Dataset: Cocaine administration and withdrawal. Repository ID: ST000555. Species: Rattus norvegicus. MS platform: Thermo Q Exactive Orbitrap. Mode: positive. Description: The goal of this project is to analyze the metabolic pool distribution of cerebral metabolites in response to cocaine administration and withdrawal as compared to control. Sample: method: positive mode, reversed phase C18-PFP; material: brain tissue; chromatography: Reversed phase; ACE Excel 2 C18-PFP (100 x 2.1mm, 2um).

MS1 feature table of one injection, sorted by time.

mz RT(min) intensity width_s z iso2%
353.3 5.48 4.6e4 2 - -
726.4 5.48 3.3e4 2 - -
369.6 5.48 6.4e4 3 - -
455.3 5.48 3.9e4 4 - -
256.9 5.49 6.4e4 10 - -
616.3 5.49 4.2e4 2 - -
468.3 5.49 3.8e4 5 - -
311.3 5.49 3.3e4 4 - -
557.5 5.49 3.1e4 4 - -
449.5 5.50 3.8e4 15 - -
254.6 5.50 3.3e4 5 - -
639.0 5.51 3.9e4 5 - -
350.4 5.51 3.4e4 4 - -
351.4 5.51 1.3e5 2 1 -
332.1 5.51 1.2e5 3 - -
664.5 5.51 6.0e4 2 - -
333.2 5.51 5.9e4 3 - -
678.6 5.51 5.4e4 2 - -
641.6 5.51 4.9e4 2 - -
268.8 5.51 4.5e4 9 - -
328.2 5.51 3.8e4 5 - -
337.3 5.51 3.3e4 7 - -
686.3 5.51 3.2e4 10 - -
512.3 5.51 3.1e4 4 - -
420.2 5.52 1.1e5 2 1 -
425.4 5.52 5.9e4 2 - -
518.3 5.52 5.6e4 2 - -
656.3 5.52 5.0e4 8 - -
479.5 5.52 4.6e4 7 - -
426.3 5.52 3.5e4 9 - -
517.4 5.52 3.5e4 9 - -
476.2 5.52 3.3e4 4 - -
424.3 5.52 3.2e4 5 - -
454.2 5.53 4.9e4 2 - -
288.3 5.53 4.4e4 8 - -
315.1 5.53 5.9e4 4 - -
292.1 5.53 4.9e4 2 - -
104.3 5.53 4.8e4 11 - -
591.5 5.53 3.5e4 2 - -
242.6 5.53 3.1e4 4 - -
395.5 5.54 1.3e5 2 - -
379.3 5.54 1.1e5 2 1 -
606.3 5.54 8.5e4 6 - -
330.1 5.54 7.3e4 3 - -
680.5 5.54 5.3e4 3 - -
314.5 5.54 4.1e4 5 - -
313.2 5.54 3.9e4 4 - -
655.6 5.54 3.5e4 5 - -
678.2 5.55 7.8e4 2 - -
665.6 5.55 6.5e4 2 1 -
777.9 5.55 4.8e4 3 - -
483.4 5.55 3.7e4 6 - -
603.5 5.55 3.6e4 4 - -
443.4 5.55 3.4e4 7 - -
467.3 5.55 3.2e4 6 - -
636.2 5.55 1.3e5 3 1 -
325.3 5.55 1.2e5 2 1 -
959.2 5.55 1.2e5 2 - -
303.2 5.55 7.4e4 2 - -
638.2 5.55 7.3e4 3 - -
316.1 5.55 6.8e4 2 - -
641.3 5.55 6.7e4 2 - -
308.4 5.55 6.3e4 1 - -
317.3 5.55 4.7e4 3 - -
270.4 5.55 3.1e4 2 - -
355.2 5.56 9.8e4 2 1 -
371.5 5.57 1.2e5 3 - -
730.4 5.57 8.5e4 2 - -
729.5 5.57 3.9e4 2 - -
677.2 5.57 3.4e4 3 - -
661.7 5.57 3.3e4 6 - -
657.3 5.57 3.2e4 18 - -
422.1 5.57 1.5e5 2 1 -
427.4 5.57 1.0e5 2 1 -
282.7 5.57 5.3e4 4 - -
96.3 5.57 4.3e4 4 - -
618.6 5.57 3.1e4 3 - -
296.2 5.58 1.4e5 2 1 13
301.3 5.58 7.4e4 2 - -
335.3 5.58 6.1e4 2 - -
333.3 5.58 5.8e4 2 - -
341.3 5.58 5.3e4 2 - -
279.2 5.58 4.6e4 3 - -
364.2 5.58 3.7e4 2 - -
474.6 5.58 3.2e4 2 - -
271.2 5.59 3.5e4 3 - -
205.1 5.60 5.7e4 3 - -
288.6 5.60 4.3e4 5 - -
96.8 5.61 1.2e5 3 - -
256.5 5.61 9.1e4 2 - -
461.4 5.61 7.1e4 2 - -
462.4 5.61 3.8e4 3 - -
398.1 5.62 8.9e4 2 - -
282.4 5.62 7.3e4 2 - -
444.1 5.62 3.0e4 7 - -
690.3 5.62 4.4e4 5 - -
403.4 5.62 4.0e4 3 1 -
752.4 5.62 4.0e4 3 1 -
351.2 5.63 1.1e5 2 1 -
346.2 5.63 1.1e5 2 - -
329.5 5.63 4.1e4 5 - -
694.7 5.63 3.8e4 3 - -
887.6 5.63 3.6e4 6 - -
342.2 5.63 3.5e4 3 - -
661.5 5.63 3.4e4 7 - -
658.3 5.63 3.2e4 10 - -
569.3 5.63 3.2e4 5 - -
255.0 5.63 3.1e4 6 - -
565.1 5.64 6.8e4 2 - -
343.0 5.64 6.8e4 3 - -
571.2 5.64 6.3e4 2 1 -
552.9 5.64 6.0e4 1 1 -
881.7 5.64 4.9e4 6 - -
345.1 5.64 4.7e4 3 - -
908.0 5.64 4.6e4 2 - -
567.3 5.64 4.1e4 3 - -
464.8 5.64 4.0e4 6 - -
563.3 5.64 4.0e4 3 - -
299.3 5.64 4.0e4 7 - -
573.2 5.64 3.9e4 4 - -
363.2 5.64 3.9e4 4 - -
864.7 5.64 3.7e4 8 - -
547.3 5.64 3.5e4 3 - -
648.6 5.64 1.4e5 1 - -
344.2 5.64 5.6e4 3 - -
341.1 5.64 4.8e4 3 - -
255.2 5.64 4.1e4 3 - -
375.1 5.64 4.1e4 2 - -
564.2 5.64 3.9e4 4 - -
459.3 5.64 3.3e4 4 - -
652.4 5.64 3.1e4 3 - -
709.2 5.65 5.7e4 3 - -
708.2 5.65 5.4e4 2 - -
710.3 5.65 4.7e4 2 1 -
336.4 5.65 3.7e4 3 - -
493.2 5.65 3.1e4 5 - -
305.3 5.66 1.3e5 2 1 -
683.9 5.66 6.2e4 2 - -
613.7 5.66 5.4e4 4 - -
500.4 5.66 4.0e4 4 - -
622.3 5.66 4.0e4 2 - -
647.6 5.66 3.3e4 6 - -
751.3 5.66 3.2e4 4 - -
865.7 5.66 3.0e4 3 - -
890.3 5.67 5.4e4 5 1 -
656.3 5.67 4.7e4 4 - -
367.2 5.67 3.8e4 5 - -
288.8 5.68 4.4e4 2 - -
758.0 5.69 4.4e4 4 - -
916.7 5.69 3.6e4 3 - -
733.3 5.69 1.1e5 2 - -
337.3 5.69 7.7e4 2 1 -
616.3 5.69 6.8e4 3 1 -
303.3 5.69 6.7e4 3 - -
878.8 5.69 6.1e4 4 1 -
281.2 5.69 6.0e4 3 - -
537.6 5.69 5.8e4 3 - -
339.3 5.69 4.6e4 3 - -
974.7 5.69 4.3e4 3 - -
129.2 5.69 4.2e4 23 - -
681.2 5.69 4.1e4 3 - -
879.3 5.69 3.9e4 4 - -
476.9 5.69 3.5e4 2 - -
389.2 5.69 3.3e4 5 - -
709.6 5.69 3.2e4 4 - -
708.5 5.69 3.2e4 3 - -
488.3 5.69 3.2e4 3 - -
691.4 5.69 3.1e4 11 - -
353.3 5.70 1.2e5 2 - -
331.3 5.70 8.3e4 2 - -
613.3 5.70 7.2e4 2 - -
716.4 5.70 6.6e4 4 - -
780.5 5.70 6.6e4 2 1 -
717.4 5.70 5.7e4 2 - -
490.7 5.70 5.7e4 1 1 -
975.8 5.70 4.6e4 3 - -
560.6 5.70 4.3e4 3 - -
625.1 5.70 4.2e4 2 - -
521.6 5.70 4.0e4 3 - -
628.3 5.70 3.9e4 3 1 -
973.8 5.70 3.8e4 4 - -
759.5 5.70 3.6e4 5 - -
719.5 5.70 3.4e4 6 - -
705.4 5.70 3.2e4 2 - -
614.1 5.71 1.2e5 4 1 -
298.2 5.71 8.7e4 3 - -
315.1 5.71 6.1e4 3 - -
548.2 5.71 5.3e4 3 1 -
881.9 5.71 5.2e4 4 1 -
626.3 5.71 4.8e4 3 - -
366.3 5.71 4.5e4 3 - -
476.5 5.71 4.1e4 3 - -
314.3 5.71 3.7e4 5 - -
362.2 5.71 3.6e4 8 - -
561.6 5.71 3.4e4 7 - -
888.8 5.71 3.1e4 3 - -
242.5 5.72 3.2e4 2 - -
721.2 5.74 1.2e5 2 1 -
361.2 5.74 6.6e4 3 - -
370.4 5.74 4.7e4 4 - -
